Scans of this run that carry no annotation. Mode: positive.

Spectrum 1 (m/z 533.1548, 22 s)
182.0333,18%;191.0394,35%;200.0443,25%;242.0534,3%;261.0303,7%;
263.0611,28%;272.0654,42%;279.0393,8%;281.0690,25%;321.0490,14%;
323.0819,3%;332.0855,6%;344.0859,11%;353.0914,42%;362.0967,100%;
363.0582,4%;363.0961,9%;381.0695,3%

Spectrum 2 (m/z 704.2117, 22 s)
127.0387,1%;145.0499,5%;163.0600,14%;164.0642,1%;191.0387,1%;
272.0647,3%;281.0701,2%;325.1120,5%;343.1231,2%;353.0916,4%;
362.0963,30%;363.0980,2%;365.1052,100%;366.1094,6%

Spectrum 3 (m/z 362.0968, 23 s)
85.0300,24%;97.0280,47%;127.0377,22%;145.0507,55%;163.0607,29%;
170.9978,36%;177.0056,24%;182.0322,42%;189.0054,23%;191.0379,100%;
200.0416,40%;201.0069,32%;219.0166,47%;237.0273,43%;261.0267,59%;
263.0592,26%;272.0641,32%;279.0365,83%

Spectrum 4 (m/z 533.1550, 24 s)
182.0337,14%;191.0386,39%;200.0430,26%;242.0552,5%;261.0267,7%;
263.0583,24%;272.0655,41%;273.0670,5%;279.0399,10%;281.0697,26%;
321.0488,16%;332.0880,7%;344.0835,10%;353.0922,44%;362.0967,100%;
363.0578,5%;363.0958,5%;381.0701,4%

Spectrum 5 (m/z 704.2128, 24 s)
127.0391,1%;145.0490,5%;163.0601,14%;272.0649,3%;281.0701,2%;
325.1129,5%;343.1239,2%;353.0913,5%;362.0966,31%;363.0998,3%;
365.1051,100%;366.1088,6%

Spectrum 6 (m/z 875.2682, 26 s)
281.0738,1%;353.0903,5%;362.0961,100%;363.0978,7%;364.0924,2%;
533.1525,12%;533.6566,5%;534.1519,1%;534.6538,1%

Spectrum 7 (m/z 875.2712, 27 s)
281.0699,1%;353.0954,4%;362.0960,100%;363.0980,8%;364.0923,2%;
533.1527,10%;533.6566,4%;534.1584,1%

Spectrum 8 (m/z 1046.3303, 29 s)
145.0498,1%;163.0595,7%;325.1114,7%;326.1150,2%;343.1227,7%;
344.1381,1%;360.1469,1%;362.0963,100%;363.0993,8%;364.0906,2%;
365.1050,19%;366.1038,1%;366.1399,1%;533.1553,54%;533.6562,17%;
534.1540,5%;534.6523,1%;535.1536,2%

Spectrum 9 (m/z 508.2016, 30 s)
103.0545,5%;120.0813,100%;121.0843,8%;122.1109,1%;131.0490,2%;
138.0540,2%;138.0862,1%;145.0459,2%;149.0613,11%;150.0617,1%;
163.0662,3%;166.0862,64%;167.0912,4%;191.0413,2%;204.0876,1%;
246.9875,1%;279.0520,3%;365.1078,8%

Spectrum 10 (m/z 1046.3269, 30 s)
163.0625,4%;325.1129,6%;343.1267,3%;360.1486,2%;362.0965,100%;
363.0985,9%;364.0983,2%;365.1061,14%;366.1088,1%;366.1462,1%;
533.1518,35%;533.6541,14%;534.1556,4%;534.6578,2%;704.2104,2%;
704.7108,1%

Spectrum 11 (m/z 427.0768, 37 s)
116.9894,10%;134.9983,9%;182.9928,10%;185.0110,14%;189.0052,14%;
191.0362,6%;194.9999,10%;201.0085,11%;202.0064,9%;203.0196,8%;
207.0170,7%;219.0211,9%;237.0260,14%;261.0259,22%;279.0372,100%;
280.0449,7%;321.0476,12%;362.0993,6%

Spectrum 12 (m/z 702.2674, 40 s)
85.0299,7%;91.0428,6%;145.0500,15%;163.0602,65%;164.0637,4%;
272.0667,12%;281.0702,8%;321.0466,6%;325.1180,20%;343.1241,3%;
344.0864,4%;353.0922,20%;362.0967,100%;363.1003,7%;365.1050,46%;
405.0707,3%;423.0860,4%;602.0476,3%

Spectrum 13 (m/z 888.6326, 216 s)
121.0876,8%;183.1483,29%;189.1251,11%;211.1465,41%;212.1508,10%;
218.9265,7%;231.0932,10%;259.1438,7%;286.1772,100%;287.1818,7%;
288.2005,8%;348.1629,9%;374.2110,6%;514.2736,7%;622.0300,7%;
751.3405,6%;751.7300,8%;868.4001,8%

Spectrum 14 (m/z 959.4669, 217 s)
143.1225,3%;169.1381,2%;171.1113,2%;183.1500,20%;189.1214,7%;
199.0728,3%;211.1423,21%;212.1470,6%;284.1651,2%;286.1758,100%;
287.1804,16%;288.1811,2%;385.2507,8%;788.1157,3%;858.3947,5%;
858.6569,4%;858.9072,10%;859.4052,2%

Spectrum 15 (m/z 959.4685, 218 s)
86.0942,4%;143.1174,2%;183.1517,21%;184.1522,5%;189.1233,4%;
197.1272,5%;211.1420,24%;212.1540,3%;213.1588,3%;286.1758,100%;
287.1804,13%;379.1919,3%;385.2494,6%;826.6768,3%;858.4003,8%;
858.6626,2%;858.9056,8%;914.3842,2%

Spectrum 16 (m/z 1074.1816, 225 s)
129.0656,6%;157.0877,5%;183.1461,21%;189.1194,5%;204.0848,4%;
211.1428,16%;286.1766,100%;287.1757,28%;480.7355,4%;745.6422,4%;
812.6999,5%;839.8386,5%;840.3279,4%;845.3709,5%;910.6017,4%;
922.5687,4%;979.1284,13%;979.4564,13%

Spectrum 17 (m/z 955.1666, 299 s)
115.0878,28%;136.0794,19%;183.1490,35%;198.1232,22%;211.1454,41%;
226.1176,100%;282.1759,14%;323.1745,22%;327.1714,18%;340.1609,18%;
344.1977,14%;354.1782,14%;410.2346,16%;436.2522,29%;566.3218,15%;
697.3647,17%;698.3519,15%;716.3693,14%

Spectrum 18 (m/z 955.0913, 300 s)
115.0856,17%;136.0743,21%;181.0965,16%;183.1499,60%;198.1235,33%;
211.1432,50%;226.1185,100%;226.1561,22%;233.1271,21%;257.1229,16%;
261.1240,19%;323.1715,18%;340.1594,20%;436.2512,26%;453.2457,21%;
511.2888,19%;624.3759,16%;716.3556,17%

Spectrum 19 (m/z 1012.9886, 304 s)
183.1504,21%;197.1281,11%;211.1437,35%;226.1176,100%;227.1107,12%;
323.1712,24%;327.1665,12%;339.2023,15%;341.1785,14%;354.1764,15%;
436.2526,24%;440.2513,13%;511.2850,12%;598.3020,13%;624.3713,13%;
640.3779,17%;640.8721,13%;946.5424,12%

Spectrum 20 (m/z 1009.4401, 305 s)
183.1495,39%;197.1267,14%;198.1241,16%;211.1440,39%;217.1326,13%;
226.1179,100%;226.1538,12%;227.1208,13%;323.1681,15%;339.2023,13%;
341.1782,14%;342.1842,11%;354.1791,12%;436.2555,22%;453.2436,15%;
511.2879,21%;533.3031,13%;624.3674,13%

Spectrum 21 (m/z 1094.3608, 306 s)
169.0967,14%;169.1331,15%;183.1477,49%;198.1274,19%;211.1456,45%;
212.1432,15%;217.1369,16%;226.1190,100%;309.1509,19%;323.1735,21%;
327.1659,14%;339.1988,18%;422.2329,15%;436.2524,38%;453.2413,21%;
511.2920,22%;624.3731,21%;905.4899,17%

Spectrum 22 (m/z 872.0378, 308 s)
136.0742,22%;169.1338,24%;183.1481,68%;197.1279,19%;198.1224,41%;
211.1457,30%;217.1325,18%;226.1181,100%;226.1499,28%;245.1287,38%;
261.1228,24%;268.1650,23%;282.1844,18%;323.1700,20%;354.1772,42%;
436.2518,30%;480.3139,18%;578.2917,19%

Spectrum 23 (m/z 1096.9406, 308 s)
120.0790,15%;183.1485,71%;197.1287,23%;211.1449,45%;217.1319,17%;
226.1200,100%;245.1290,19%;261.1224,14%;323.1749,17%;339.2001,17%;
354.1802,24%;367.2328,15%;436.2601,24%;453.2419,17%;507.2278,17%;
511.2883,18%;598.3021,21%;1059.6104,16%

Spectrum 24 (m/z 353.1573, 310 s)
131.0023,11%;134.9243,5%;142.0027,6%;148.0019,5%;167.0221,5%;
201.0775,6%;210.0171,6%;223.1292,4%;258.8782,5%;258.9504,4%;
290.9979,5%;302.9618,5%;331.2161,4%;353.1549,100%

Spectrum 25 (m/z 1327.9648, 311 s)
157.0976,28%;183.1496,44%;185.0915,21%;211.1435,52%;226.1199,100%;
268.1290,58%;268.1641,27%;286.1378,42%;323.1725,47%;327.1638,36%;
381.2117,44%;399.2198,33%;436.2503,73%;511.2856,27%;624.3697,33%;
946.5441,24%;1059.6188,25%;1292.7076,24%

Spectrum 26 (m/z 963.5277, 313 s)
120.0798,18%;136.0752,23%;137.0767,16%;169.1330,27%;183.1486,74%;
198.1216,26%;211.1453,37%;226.1189,100%;227.1033,24%;323.1684,17%;
340.1876,17%;354.1751,27%;410.2435,22%;422.2361,18%;436.2528,29%;
453.2422,40%;511.2891,24%;566.3184,17%

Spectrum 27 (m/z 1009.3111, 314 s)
183.1495,35%;198.1248,15%;211.1449,43%;226.1196,100%;226.1517,15%;
245.1279,15%;268.1680,12%;282.1844,15%;286.1404,12%;323.1730,23%;
339.1983,12%;340.1608,12%;354.1759,12%;388.1631,12%;436.2516,18%;
511.2959,20%;598.3015,16%;624.3650,16%

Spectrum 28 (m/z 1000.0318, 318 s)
169.1340,23%;181.1002,20%;183.1498,33%;200.1364,16%;211.1441,28%;
226.1191,100%;268.1292,35%;286.1410,23%;323.1704,24%;327.1672,29%;
354.1808,27%;388.1632,15%;399.2189,14%;453.2573,19%;470.2426,20%;
624.3644,17%;697.3743,15%;946.5315,20%

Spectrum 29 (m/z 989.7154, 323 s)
182.1318,13%;183.1508,40%;197.1248,17%;198.1203,13%;200.1422,15%;
217.1334,16%;226.1187,100%;227.1333,13%;228.1316,13%;323.1732,23%;
354.1878,24%;422.2362,12%;436.2524,17%;453.2432,22%;507.2221,21%;
511.2866,13%;640.3712,13%;905.4888,13%

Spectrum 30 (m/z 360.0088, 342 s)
131.9761,6%;180.1074,5%;181.0093,7%;195.9807,7%;196.8604,5%;
197.0448,6%;206.9397,6%;223.0877,6%;228.9313,5%;263.1239,6%;
299.9797,6%;311.1877,5%;311.9481,5%;341.1354,5%;342.1927,24%;
343.2110,5%;344.2106,8%;358.2297,100%

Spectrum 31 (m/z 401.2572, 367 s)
131.0006,1%;211.1004,10%;229.1094,22%;230.1133,1%;234.8311,1%;
247.0853,1%;247.1213,51%;247.1897,1%;248.1231,7%;249.1559,11%;
250.1617,2%;265.1316,100%;266.1341,14%;267.1320,2%;283.1416,11%;
386.2821,1%

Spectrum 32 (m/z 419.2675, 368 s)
211.0991,11%;212.1057,2%;229.1108,18%;230.1108,3%;247.1217,67%;
248.1254,6%;250.1143,1%;265.1315,100%;266.1360,10%;267.1285,2%;
283.1422,13%;284.1582,1%;285.1494,1%;347.0174,1%;383.2444,2%;
401.2527,2%;402.2658,1%;419.2674,2%

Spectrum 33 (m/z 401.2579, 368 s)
84.9610,3%;159.1025,2%;165.0153,3%;211.1012,15%;229.1111,21%;
231.1104,3%;247.1218,53%;248.1243,7%;249.1536,7%;265.1329,100%;
265.1977,3%;266.1382,8%;267.1328,3%;282.1335,2%;283.1456,15%;
284.1481,4%;355.2097,4%;385.2802,3%

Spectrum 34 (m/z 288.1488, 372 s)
125.0937,6%;147.0471,7%;165.0742,7%;172.1186,7%;174.9327,6%;
176.9882,9%;179.0785,6%;205.0357,7%;211.1016,29%;229.1256,8%;
247.0867,13%;247.1225,57%;248.1422,9%;252.1359,7%;265.1318,100%;
266.1319,17%;281.1029,8%;283.1375,20%

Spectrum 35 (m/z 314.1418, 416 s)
115.0093,4%;149.0575,6%;151.0192,5%;156.9809,4%;225.0578,4%;
239.1315,18%;240.1349,5%;255.1037,5%;257.1414,26%;269.0744,4%;
271.0999,11%;275.1523,100%;276.1591,12%;291.1254,10%;293.1614,45%;
294.1721,5%;309.1342,6%;311.1730,11%

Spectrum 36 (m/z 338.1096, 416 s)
151.0241,10%;165.0350,12%;174.9915,16%;176.9845,11%;189.0107,14%;
205.0662,10%;215.0371,11%;251.0704,16%;255.1105,11%;257.1425,19%;
269.0856,13%;271.0978,42%;273.1147,17%;275.1544,100%;276.1531,19%;
291.1252,62%;293.1630,37%;309.1368,57%

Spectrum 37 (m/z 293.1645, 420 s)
98.9515,2%;144.0080,2%;149.0112,3%;149.0532,2%;150.1302,2%;
150.8716,2%;163.0256,2%;212.1435,2%;233.1003,2%;239.1301,21%;
240.1331,2%;246.9179,2%;257.1424,38%;275.0503,2%;275.1521,100%;
276.1558,11%;277.1508,2%;293.1629,46%

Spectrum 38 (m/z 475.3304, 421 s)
183.0490,2%;228.0331,2%;239.1331,18%;255.1083,3%;257.1419,17%;
258.1453,4%;275.1528,100%;276.1558,15%;277.1551,2%;285.9538,2%;
293.1646,41%;294.1665,5%;311.1720,9%;318.9869,2%;341.2070,2%;
358.2162,2%;439.3076,2%;475.3317,4%

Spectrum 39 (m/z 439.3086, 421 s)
101.0731,3%;150.9461,3%;193.9912,2%;201.1866,4%;239.1332,20%;
240.1391,3%;255.0502,3%;257.1434,43%;258.1415,4%;270.8695,4%;
275.1530,100%;276.1562,13%;286.2720,3%;293.1606,48%;294.1660,6%;
295.1633,3%;311.1732,11%;413.0916,2%

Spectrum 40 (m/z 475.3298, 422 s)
179.0600,1%;180.0014,2%;235.1150,1%;239.1313,11%;240.1364,3%;
257.1415,20%;257.1785,1%;275.1528,100%;275.3071,2%;276.1573,7%;
293.1635,50%;294.1680,5%;311.1713,8%;312.1784,2%;383.1406,2%;
439.3094,2%;457.3064,2%;475.3232,1%

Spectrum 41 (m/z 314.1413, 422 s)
116.9713,7%;135.1185,8%;149.0594,9%;162.9703,8%;199.0807,7%;
221.1139,7%;239.1323,25%;257.1427,19%;271.0984,16%;273.1092,8%;
275.1526,100%;276.1525,10%;277.1608,8%;277.1856,15%;291.1238,6%;
293.1648,33%;294.1649,8%;309.1366,13%

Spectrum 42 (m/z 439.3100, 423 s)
164.1362,2%;165.0405,2%;219.1991,2%;239.1311,10%;257.1398,24%;
258.1463,5%;275.1534,100%;276.1567,10%;276.2217,2%;278.1480,2%;
281.2378,2%;293.1631,38%;294.1671,11%;297.1765,2%;298.1810,2%;
311.1702,7%;312.1768,2%;316.1853,3%

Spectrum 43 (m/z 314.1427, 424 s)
105.0360,6%;135.0055,7%;136.9559,5%;149.0588,8%;178.9780,7%;
239.1311,15%;240.1358,10%;252.0688,6%;254.0998,7%;255.1459,5%;
257.1423,31%;271.1015,6%;275.1539,100%;276.1600,10%;291.1218,8%;
293.1640,49%;309.1395,6%;311.1704,11%

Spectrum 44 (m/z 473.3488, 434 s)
112.0285,12%;131.0020,15%;149.0131,35%;167.0233,41%;217.1271,48%;
223.0485,67%;226.1294,17%;267.1608,30%;285.1723,23%;285.2403,12%;
303.1836,100%;304.1852,14%;321.1948,28%;322.2268,38%;322.7296,28%;
359.2107,81%;360.2123,12%;377.2193,47%

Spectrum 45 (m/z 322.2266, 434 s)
85.0996,5%;95.0866,8%;98.9744,9%;98.9945,5%;119.0008,5%;
131.0035,38%;149.0124,27%;167.0225,14%;167.0865,6%;185.0350,9%;
223.0483,34%;267.1630,34%;285.1732,32%;285.2410,13%;286.1814,5%;
303.1858,100%;304.1868,28%;305.1923,5%

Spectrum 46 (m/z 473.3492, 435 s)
109.1017,11%;112.0276,10%;149.0132,15%;167.0224,39%;211.2071,10%;
217.1260,40%;223.0511,35%;267.1620,19%;285.1732,24%;285.2422,9%;
286.1711,11%;303.1827,100%;304.1846,16%;321.2001,12%;322.2245,33%;
359.2131,43%;377.2196,34%;473.3440,33%

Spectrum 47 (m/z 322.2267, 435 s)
81.0718,10%;112.0280,12%;131.0016,16%;137.0646,7%;145.0989,9%;
149.0108,53%;157.1013,8%;167.0261,26%;170.9940,11%;185.0087,11%;
186.0701,10%;223.0503,22%;267.1611,31%;283.1593,13%;285.1724,41%;
301.1678,13%;303.1842,100%;304.1904,29%

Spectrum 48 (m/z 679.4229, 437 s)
267.1652,10%;285.1750,19%;286.1822,7%;303.1849,100%;304.1890,6%;
321.1933,21%;341.1965,19%;357.2327,8%;359.2133,42%;360.2211,14%;
375.2495,28%;376.2517,15%;377.2177,19%;395.1852,11%;569.4080,20%;
570.4133,10%;622.0242,9%;643.4394,7%

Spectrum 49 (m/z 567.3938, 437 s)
149.0121,6%;261.0981,4%;265.1473,14%;267.1641,8%;283.1564,24%;
285.1766,39%;301.1671,29%;303.1840,100%;303.2294,5%;304.1907,17%;
321.1951,17%;341.2109,6%;342.2015,5%;357.2068,5%;359.2090,16%;
378.2124,5%;434.0751,5%;567.3943,22%

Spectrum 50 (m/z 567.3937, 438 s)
96.1187,4%;265.1451,6%;266.1811,4%;267.1646,13%;283.1562,11%;
284.1666,3%;285.1720,19%;286.1816,7%;301.1714,25%;302.1706,8%;
303.1862,100%;304.1930,8%;315.0988,4%;321.1936,18%;339.2181,6%;
359.2175,7%;368.2187,4%;567.3898,13%

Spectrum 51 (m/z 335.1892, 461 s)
110.9771,10%;131.0003,16%;140.9836,11%;142.9794,13%;153.9915,12%;
156.9982,10%;157.0173,26%;161.0110,11%;174.9880,20%;183.0130,11%;
185.0076,14%;187.0076,10%;189.0057,16%;317.1802,78%;318.1870,24%;
329.1184,12%;333.1572,20%;335.1894,100%

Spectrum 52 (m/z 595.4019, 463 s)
146.0371,1%;169.0508,2%;190.0117,1%;301.1988,2%;303.1819,1%;
317.1783,68%;318.1813,13%;319.1574,5%;320.1601,2%;323.1916,1%;
335.1893,100%;336.1920,22%;337.1635,3%;337.2073,1%;339.1692,1%;
353.2043,2%

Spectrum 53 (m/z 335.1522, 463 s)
128.9851,11%;140.9872,14%;141.0707,11%;146.9972,16%;157.0138,18%;
159.0123,12%;169.0149,11%;170.9968,11%;175.9992,12%;176.9832,12%;
185.0104,16%;189.0067,17%;191.0088,14%;203.0597,12%;213.0094,11%;
317.1782,100%;318.1819,31%;333.1577,11%

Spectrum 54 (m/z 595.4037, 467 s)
188.1150,2%;261.0938,2%;297.1320,2%;301.1996,5%;311.2620,2%;
313.2666,2%;317.1807,79%;318.1809,20%;319.2099,3%;330.1561,2%;
335.1895,100%;335.2458,5%;336.1935,18%;353.2050,5%;393.0695,2%;
479.3853,2%;571.0331,2%;577.5076,2%

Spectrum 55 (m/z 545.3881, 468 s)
82.9322,2%;123.1176,3%;125.0940,2%;193.0568,3%;242.0919,2%;
296.1050,2%;317.1794,47%;318.1832,6%;319.1967,3%;335.1897,100%;
336.1911,12%;337.1921,6%;339.1765,2%;355.2306,3%;358.1950,3%;
378.1561,2%;410.7586,2%;528.4841,3%

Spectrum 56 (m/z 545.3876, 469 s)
172.9919,2%;176.9187,2%;182.0544,2%;198.9635,2%;243.2047,3%;
250.0080,3%;266.8935,3%;317.1775,52%;317.3481,3%;318.1844,12%;
319.1812,3%;321.1882,2%;335.1887,100%;336.1921,18%;337.1945,3%;
345.1987,2%;360.8153,3%;422.3186,3%

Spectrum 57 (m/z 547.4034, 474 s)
137.0246,1%;255.1599,1%;293.1807,30%;294.1851,2%;295.1567,2%;
295.2086,2%;311.1894,83%;312.1928,19%;313.1902,2%;313.2298,2%;
329.1551,2%;329.1998,100%;330.1998,23%;331.2126,5%;347.2119,2%;
369.2065,2%;389.2659,2%;545.3655,2%

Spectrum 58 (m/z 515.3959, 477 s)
112.0278,24%;131.0000,16%;149.0132,16%;167.0224,42%;223.0494,57%;
231.1435,50%;240.1521,19%;295.1934,33%;313.2048,39%;313.2734,23%;
331.2149,100%;332.2174,14%;349.2289,20%;350.2561,75%;350.7559,38%;
387.2422,76%;388.2432,14%;405.2494,36%

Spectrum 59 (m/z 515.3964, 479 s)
95.0900,10%;112.0293,12%;131.0028,22%;149.0134,9%;167.0230,21%;
223.0498,48%;231.1429,66%;240.1489,14%;295.2007,15%;313.2021,35%;
313.2733,12%;314.2096,12%;331.2187,100%;349.2288,23%;350.2561,62%;
350.7599,28%;387.2434,46%;405.2547,21%

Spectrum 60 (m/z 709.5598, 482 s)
184.0727,4%;247.2074,2%;262.0645,2%;343.1936,6%;350.2108,3%;
353.2656,99%;353.8476,2%;354.2658,13%;355.2780,4%;361.2055,2%;
365.1084,3%;377.2511,2%;377.3023,3%;379.2822,100%;380.2879,20%;
381.2860,4%;415.2387,2%;613.8641,2%

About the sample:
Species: Homo sapiens
Instrument: maXis
Sample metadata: material: breast milk; method: positive ESI, C18 RP-UPLC, maXis Impact, 5 uL injection; extract: methanol-water (4:1); clinical group: healthy
Repository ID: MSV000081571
